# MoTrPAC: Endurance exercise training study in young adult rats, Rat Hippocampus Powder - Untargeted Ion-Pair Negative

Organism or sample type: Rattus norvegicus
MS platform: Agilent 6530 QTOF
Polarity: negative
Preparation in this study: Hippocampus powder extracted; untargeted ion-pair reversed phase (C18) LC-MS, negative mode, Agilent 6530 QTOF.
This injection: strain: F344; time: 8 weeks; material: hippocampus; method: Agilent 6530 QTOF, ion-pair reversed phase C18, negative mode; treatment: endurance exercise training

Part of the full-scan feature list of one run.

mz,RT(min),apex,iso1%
606.239,15.55,3.3e3,31
776.195,15.55,3.0e3,-
707.390,15.55,2.2e3,60
537.321,15.55,2.0e3,-
738.430,15.55,1.3e3,-
925.539,15.55,1.2e3,79
654.363,15.55,1.2e3,-
609.325,15.55,1.1e3,-
558.261,15.57,3.0e3,35
691.218,15.57,2.8e3,-
909.559,15.57,1.9e3,38
762.506,15.57,1.9e3,-
861.171,15.57,1.9e3,-
946.148,15.57,1.8e3,-
726.389,15.57,1.7e3,-
1031.126,15.57,1.4e3,-
906.586,15.57,1.4e3,-
555.191,15.58,5.0e3,30
552.217,15.58,4.9e3,38
799.412,15.58,4.2e3,44
549.243,15.58,3.8e3,-
558.166,15.58,3.5e3,-
796.437,15.58,3.5e3,52
1040.657,15.58,2.3e3,57
1037.680,15.58,2.2e3,63
634.221,15.58,2.1e3,-
793.462,15.58,1.7e3,54
637.195,15.58,1.5e3,-
881.416,15.58,1.5e3,-
643.237,15.58,1.2e3,-
485.144,15.60,4.8e3,-
631.256,15.60,3.4e3,-
609.278,15.60,2.8e3,42
782.569,15.60,2.4e3,-
640.170,15.60,2.2e3,-
716.239,15.60,2.0e3,-
883.540,15.60,1.6e3,-
487.141,15.60,1.6e3,-
407.257,15.60,1.6e3,-
339.203,15.60,1.4e3,-
698.388,15.60,1.4e3,-
643.145,15.60,1.3e3,-
1056.149,15.60,1.2e3,-
1116.104,15.60,1.2e3,-
1049.842,15.60,1.2e3,69
390.268,15.62,2.8e3,37
541.327,15.62,2.2e3,-
801.219,15.62,1.7e3,-
520.312,15.62,1.3e3,-
958.478,15.62,1.3e3,-
511.305,15.63,3.7e3,26
873.501,15.63,2.6e3,63
921.516,15.63,1.2e3,-
542.324,15.63,1.2e3,-
971.866,15.65,1.6e3,-
711.282,15.65,1.3e3,-
812.586,15.65,1.3e3,-
723.375,15.65,1.1e3,-
925.606,15.66,4.7e3,62
947.585,15.66,4.0e3,45
571.336,15.66,3.9e3,-
1032.566,15.66,3.5e3,51
629.281,15.66,2.8e3,-
572.335,15.66,2.5e3,-
626.306,15.66,2.3e3,-
575.374,15.66,2.3e3,41
714.260,15.66,1.4e3,-
364.211,15.68,4.2e3,-
568.358,15.68,3.6e3,-
1117.545,15.68,2.9e3,72
708.310,15.68,1.4e3,-
650.367,15.68,1.1e3,-
361.237,15.70,4.6e3,-
433.279,15.70,2.3e3,38
446.214,15.70,1.5e3,-
634.337,15.71,3.6e3,27
564.367,15.71,2.8e3,53
443.241,15.71,1.1e3,-
998.168,15.73,1.5e3,-
739.416,15.73,1.3e3,55
626.347,15.75,3.8e3,42
409.269,15.75,1.2e3,-
480.309,15.76,3.6e3,-
769.430,15.76,1.4e3,-
112.986,15.76,1.2e3,-
540.367,15.78,3.7e3,29
627.434,15.78,2.4e3,47
923.525,15.78,2.0e3,-
902.535,15.78,1.2e3,-
798.275,15.78,1.2e3,-
670.330,15.80,4.0e3,-
805.440,15.80,2.6e3,61
1095.217,15.80,1.8e3,33
925.262,15.81,3.2e3,26
952.403,15.81,3.0e3,51
464.313,15.81,2.8e3,-
947.525,15.81,1.3e3,-
491.324,15.81,1.2e3,-
949.540,15.81,1.1e3,-
267.233,15.81,1.1e3,-
